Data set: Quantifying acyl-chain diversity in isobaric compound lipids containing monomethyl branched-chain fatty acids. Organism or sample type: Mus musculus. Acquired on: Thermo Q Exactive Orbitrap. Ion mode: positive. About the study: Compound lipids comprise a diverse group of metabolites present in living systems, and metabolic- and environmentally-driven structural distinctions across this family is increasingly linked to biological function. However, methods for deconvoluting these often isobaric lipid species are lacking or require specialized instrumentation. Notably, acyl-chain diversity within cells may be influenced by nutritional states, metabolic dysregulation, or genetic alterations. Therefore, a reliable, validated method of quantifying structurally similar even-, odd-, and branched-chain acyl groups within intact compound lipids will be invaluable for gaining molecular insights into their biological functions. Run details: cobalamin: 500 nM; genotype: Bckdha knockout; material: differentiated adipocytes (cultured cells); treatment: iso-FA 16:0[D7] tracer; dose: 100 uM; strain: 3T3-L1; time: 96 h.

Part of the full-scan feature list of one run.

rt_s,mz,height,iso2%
1564,1676.5640,3.7e6,68
1564,1671.6089,1.4e6,74
1564,944.8600,1.1e6,-
1564,663.4531,8.6e5,-
1564,587.5803,7.5e5,-
1564,931.7719,7.3e5,-
1564,861.7756,7.1e5,-
1565,1650.5487,3.6e6,62
1565,852.7464,2.4e6,-
1565,1645.5936,1.9e6,58
1565,986.9121,1.9e6,38
1565,958.8792,1.8e6,-
1565,832.7507,1.7e6,-
1565,839.8176,1.2e6,-
1565,862.8497,1.1e6,-
1565,207.9521,7.5e5,-
1566,972.8961,3.3e6,25
1566,845.8277,3.3e6,-
1566,930.8475,2.5e6,-
1566,898.8952,1.8e6,-
1566,905.7581,1.3e6,-
1566,1721.5515,1.2e6,83
1566,847.8355,5.5e5,-
1566,451.3606,4.3e5,-
1567,916.8318,1.2e6,-
1567,1690.5799,1.2e6,52
1567,557.5362,9.3e5,-
1567,208.2029,4.4e5,-
1568,1695.5353,2.1e6,76
1568,917.8286,1.4e6,-
1568,904.9017,1.3e6,-
1569,897.7289,2.6e6,23
1569,877.8746,1.8e6,-
1569,219.1987,6.8e5,-
1569,530.5155,4.9e5,-
1569,1740.5210,1.9e6,88
1569,480.3949,3.6e5,-
1569,219.4496,3.4e5,-
1570,908.8079,3.0e6,24
1570,813.8028,2.6e6,19
1570,556.5310,1.8e6,-
1570,1669.5197,9.9e5,-
1570,859.7739,9.4e5,-
1570,1665.5654,6.8e5,-
1570,1736.5706,4.2e5,-
1571,605.5472,1.3e6,-
1572,1714.5077,3.0e6,74
1572,1709.5531,1.4e6,73
1572,850.6061,5.1e5,-
1573,1683.5354,3.4e6,73
1573,833.7577,1.4e6,-
1574,212.6949,1.2e6,-
1574,265.2518,4.0e5,-
1575,871.7138,3.3e6,27
1575,917.8673,1.5e6,-
1575,212.9458,6.2e5,-
1576,821.7425,2.1e6,-
1576,537.5231,1.3e6,-
1576,822.8635,1.0e6,-
1576,792.7069,9.3e5,-
1576,313.2730,6.0e5,-
1576,914.8164,6.1e5,-
1577,1657.5219,2.4e6,87
1577,820.7740,4.8e5,-
1578,855.8049,2.1e6,-
1578,575.5027,2.0e6,-
1578,858.7902,7.9e5,-
1578,206.4418,5.1e5,-
1578,823.8679,5.1e5,-
1578,546.3994,3.3e5,-
1579,580.5379,1.1e6,-
1579,206.1910,1.1e6,-
1579,889.8025,4.3e5,-
1580,1631.5060,3.4e6,69
1580,874.8224,6.8e5,-
1581,845.6981,3.5e6,27
1581,824.8745,2.4e6,-
1581,859.7924,5.5e5,-
1582,926.8139,4.8e5,-
1582,888.8008,4.2e5,-
1582,794.7584,7.8e5,-
1584,523.5076,4.8e5,-
1584,870.8351,3.6e5,-
1584,1703.5115,3.3e5,-
1585,240.2682,1.3e6,-
1585,591.5339,6.9e5,-
1585,1676.4928,5.6e5,-
1586,570.5832,2.0e6,-
1586,495.4762,5.9e5,-
1586,768.7423,4.5e5,-
1586,941.9230,3.9e5,-
1587,848.7688,3.5e6,-
1587,820.7385,3.0e6,-
1587,869.7556,2.6e6,24
1587,831.8125,2.5e6,13
1587,846.7534,1.2e6,-
1587,818.7233,1.1e6,-
1587,811.7152,9.4e5,-
1587,948.8953,9.4e5,45
1587,796.7375,7.3e5,-
1587,846.7910,6.5e5,-
1587,874.7853,6.5e5,-
1587,795.7258,5.9e5,-
1587,792.7074,5.8e5,-
1587,836.7686,5.7e5,-
1587,838.8531,5.3e5,-
1587,836.8407,4.3e5,-
1587,893.7932,4.2e5,-
1587,801.7660,4.1e5,-
1587,933.7879,3.9e5,-
1587,809.7717,3.9e5,-
1587,862.7837,3.9e5,-
1587,872.9247,3.7e5,-
1588,885.7313,6.0e5,-
1588,523.4717,1.7e6,-
1588,780.7434,1.7e6,15
1588,915.7775,8.3e5,24
1588,874.8596,5.9e5,-
1588,901.8875,4.5e5,-
1589,929.9206,4.2e5,-
1589,908.7751,3.4e5,-
1590,565.5184,1.5e6,9
1590,923.8814,9.3e5,-
1590,919.8486,5.5e5,-
1590,914.8139,5.3e5,-
1591,843.7411,2.8e6,23
1591,820.7748,2.1e6,-
1591,798.7921,1.7e6,22
1591,843.8476,1.3e6,-
1591,895.7719,1.2e6,20
1591,556.5312,9.6e5,-
1591,885.8967,7.8e5,-
1591,871.8815,6.8e5,-
1591,859.7150,5.6e5,24
1591,857.8662,4.7e5,-
1591,814.8128,3.4e5,-
1592,611.5394,6.1e5,-
1592,974.9100,4.3e5,-
1592,866.7640,3.5e5,-
1593,860.8062,3.4e6,-
1593,889.7619,1.8e6,18
1593,867.7775,1.3e6,-
1593,898.8622,1.1e6,-
1593,948.9656,5.9e5,-
1593,899.9126,5.3e5,-
1593,918.9187,4.8e5,-
1593,940.8683,3.4e5,-
1594,920.9341,1.3e6,-
1594,954.8457,1.2e6,-
1594,589.5549,1.1e6,12
1594,891.8975,8.7e5,-
1594,913.8366,8.5e5,-
1594,962.9823,7.3e5,32
1594,976.9981,5.9e5,25
1594,546.5744,5.1e5,-
1594,934.9496,4.4e5,-
1594,516.5364,1.8e6,8
1594,772.7765,6.5e5,-
1595,789.8032,2.4e6,18
1595,794.7588,6.9e5,-
1596,885.7331,4.9e5,32
1596,369.3511,4.5e5,-
1596,936.8366,3.5e5,-
1596,944.8602,3.3e5,-
1597,862.8216,1.8e6,-
1597,876.8378,6.0e5,-
1597,912.9560,4.3e5,-
1597,900.9134,3.6e5,-
1598,839.7459,3.5e6,16
1598,817.7644,2.1e6,20
1598,918.8842,6.0e5,-
1598,933.7865,5.7e5,18
1599,871.8438,3.1e6,-
1599,865.8800,1.8e6,-
1599,895.9199,1.4e6,-
1599,936.9663,1.4e6,19
1599,950.9823,1.0e6,26
1599,887.8178,7.1e5,-
1599,890.8536,6.9e5,-
1599,855.7180,5.3e5,-
1600,922.9498,1.2e6,21
1600,904.8689,1.1e6,-
1600,908.9344,8.5e5,19
1601,981.9543,5.1e5,29
1601,827.7824,3.7e6,-
1601,855.8136,3.4e6,-
1601,874.7847,2.9e6,-
1601,792.7068,2.8e6,-
1601,916.8312,2.3e6,-
1601,796.7374,2.2e6,18
1601,801.7670,1.5e6,-
1601,883.8440,1.4e6,-
1601,836.8427,1.3e6,-
1601,663.4534,1.2e6,-
1601,939.9057,1.0e6,-
1601,834.7546,1.0e6,-
1601,937.8904,1.0e6,-
1601,803.7809,8.3e5,-
1601,864.8721,7.7e5,-
1601,766.6906,7.6e5,-
1601,837.7720,7.2e5,-
1601,760.5834,6.9e5,-
1601,732.5517,6.8e5,-
1601,863.7871,6.5e5,-
1601,799.7506,6.4e5,-
1601,552.5068,6.3e5,-
1601,790.6913,6.0e5,-
1601,872.7688,6.0e5,-
1601,995.9689,5.6e5,24
1601,806.7222,5.4e5,-
1601,967.9383,4.9e5,-
1601,832.7388,4.5e5,-
1601,953.9217,4.3e5,-
1601,768.7047,3.9e5,-
1601,882.8370,3.9e5,-
1601,547.4715,3.8e5,-
1601,853.7270,3.6e5,-
1602,843.7409,1.6e6,37
1602,907.7706,6.6e5,23
1604,836.8017,3.7e6,-
1605,878.8536,2.2e6,14
1605,864.8374,1.6e6,-
1605,892.8673,1.4e6,-
1605,850.8220,1.1e6,-
1605,829.7027,6.1e5,24
1605,886.9374,3.8e5,-
1607,969.9543,2.8e6,25
1607,906.7893,1.7e6,23
1607,1681.5546,5.8e5,77
1607,955.9381,3.4e6,23
1607,884.8545,3.3e6,-
1607,941.9229,3.2e6,-
1607,927.9071,2.5e6,-
1607,1758.6441,6.6e5,62
1607,612.5933,6.5e5,-
1607,565.5902,6.2e5,-
1607,1075.9657,4.6e5,-
1608,847.7569,1.2e6,-
1608,822.8631,1.1e6,18
1608,935.8028,9.3e5,29
1608,958.8771,6.3e5,-
1608,852.8360,6.3e5,21
1609,765.7329,1.5e6,15
1609,787.7145,1.4e6,15
1609,523.4715,1.4e6,10
1609,867.8509,1.1e6,-
1609,917.8672,8.7e5,-
1609,905.9107,5.4e5,29
1609,866.8500,4.4e5,-
1609,838.8204,4.4e5,-
1610,956.8632,9.3e5,-
1610,1074.9625,5.8e5,-
1610,858.7913,5.7e5,-
1610,601.5179,3.3e5,-
1611,893.8682,1.2e6,19
1611,829.8344,4.9e5,-
1611,1732.6270,4.5e5,58
1612,915.9058,2.9e6,20
1612,586.5781,1.9e6,13
1612,880.7744,1.3e6,22
1612,889.8783,1.1e6,-
1613,858.8381,3.0e6,-
1613,943.9375,2.9e6,22
1613,901.8911,2.4e6,23
1613,1706.6118,6.3e5,66
1613,860.7618,4.3e5,-
1613,880.9010,3.5e5,-
1613,631.5655,3.3e5,-
1614,928.8317,2.0e6,-
1614,831.9219,5.3e5,-
1614,1751.5981,5.0e5,68
1615,974.9104,2.0e6,23
1615,960.8945,1.9e6,-
1615,584.5623,1.8e6,-
1615,988.9257,1.6e6,24
1615,946.8781,1.4e6,-
1615,925.7614,9.5e5,28
1616,846.7544,3.6e6,-
1616,818.7229,3.1e6,-
1616,794.7225,2.7e6,-
1616,827.7822,2.6e6,-
1616,857.8291,2.3e6,-
1616,855.8138,2.2e6,-
1616,792.7070,2.1e6,-
1616,874.7849,1.7e6,-
1616,796.7366,1.3e6,-
1616,801.7658,1.1e6,-
1616,836.8415,9.3e5,-
1616,834.7532,8.4e5,-
1616,836.7673,7.2e5,-
1616,808.7380,5.5e5,-
1618,1770.5685,5.3e5,65
1619,879.8918,6.9e5,-
1619,900.8779,6.4e5,-
1619,936.8379,4.1e5,-
1620,848.8062,5.6e5,-
1620,951.7579,4.2e5,-
1620,605.5497,3.5e6,11
1620,899.7451,2.5e6,26
1620,919.8459,5.7e5,-
1620,803.8189,3.7e5,-
1621,1744.5548,1.5e6,87
1621,912.8347,1.0e6,-
1621,941.7288,4.7e5,48
1622,815.8186,3.4e6,19
1622,558.5467,2.9e6,9
1622,850.8937,2.4e6,-
1622,910.8243,1.2e6,-
1622,878.8873,1.1e6,-
1622,369.3510,4.8e5,-
1623,794.7222,3.8e6,-
1623,876.8004,3.6e6,-
1623,857.8264,3.4e6,-
1623,827.7820,3.3e6,-
1623,831.8126,2.9e6,13
1623,792.7067,2.7e6,-
1623,874.7853,2.4e6,-
1623,796.7369,2.0e6,-
1623,836.8420,1.5e6,-
1623,801.7659,1.3e6,-
1623,836.7686,1.3e6,-
1623,663.4532,1.3e6,-
1623,883.8376,1.1e6,-
1623,834.7537,1.1e6,-
1623,838.8557,1.0e6,-
1623,808.7376,9.7e5,-
1623,803.7823,8.8e5,-
1623,732.5522,8.3e5,-
1623,864.8729,7.5e5,-
1623,863.7882,7.3e5,-
1623,750.5589,7.2e5,-
1623,799.7513,7.1e5,-
1623,862.7810,6.8e5,-
1623,806.7232,6.7e5,-
1623,766.6920,6.6e5,-
1623,872.7696,6.2e5,-
1623,765.5760,5.4e5,-
1623,825.6928,4.8e5,-
1623,810.7504,3.8e5,-
1624,860.8060,3.6e6,-
1624,603.5341,1.7e6,-
1624,865.7618,3.5e5,-
1625,873.8603,1.4e6,20
1625,1718.5377,1.2e6,64
1626,886.8209,1.5e6,-
1626,549.5232,7.3e5,-
1626,925.8903,5.1e5,-
1627,873.7298,2.3e6,22
1627,1692.5238,1.7e6,72
1627,915.7161,3.6e5,38
1627,822.7908,1.3e6,-
1627,919.8864,8.8e5,-
1628,551.6114,2.4e6,11
1629,824.8782,3.2e6,19
1629,807.8510,6.6e5,19
1631,869.8651,2.9e6,-
1631,839.7464,1.2e6,18
1631,899.8740,8.3e5,-
1631,829.8344,6.8e5,-
1631,874.8212,5.1e5,-
1632,957.8661,5.6e5,-
1632,944.8621,4.8e5,-
1632,938.8526,4.6e5,-
1632,897.7865,3.3e5,-
1633,523.5080,1.0e6,6
1633,796.7748,8.2e5,21
1635,240.2682,9.3e5,-
1636,846.7541,2.9e6,-
1636,818.7233,2.6e6,-
1636,794.7225,2.5e6,-
1636,876.7996,2.2e6,-
1636,827.7822,2.1e6,-
1636,857.8278,1.9e6,26
1636,792.7074,1.5e6,-
1636,874.7846,1.4e6,-
1636,918.8470,1.3e6,-
1636,856.8166,1.3e6,-
1636,796.7367,1.2e6,-
1636,813.7303,1.1e6,19
1636,873.8575,8.9e5,-
1636,801.7664,8.6e5,-
1636,834.7534,8.1e5,-
1636,836.8429,7.7e5,-
1636,836.7679,6.9e5,-
1636,862.7833,6.5e5,59
1636,838.8560,6.1e5,-
1636,902.8156,5.2e5,-
1636,825.6943,4.9e5,-
1636,803.7812,4.7e5,-
1636,732.5511,4.5e5,-
1636,872.7730,4.4e5,-
1636,885.8570,3.9e5,-
1636,799.7503,3.8e5,-
1636,806.7224,3.7e5,-
1636,790.6916,3.6e5,-
1637,848.8056,2.8e6,14
1637,826.8234,1.4e6,19
1637,888.8376,1.4e6,-
1637,871.8795,1.3e6,-
1637,913.9286,1.1e6,20
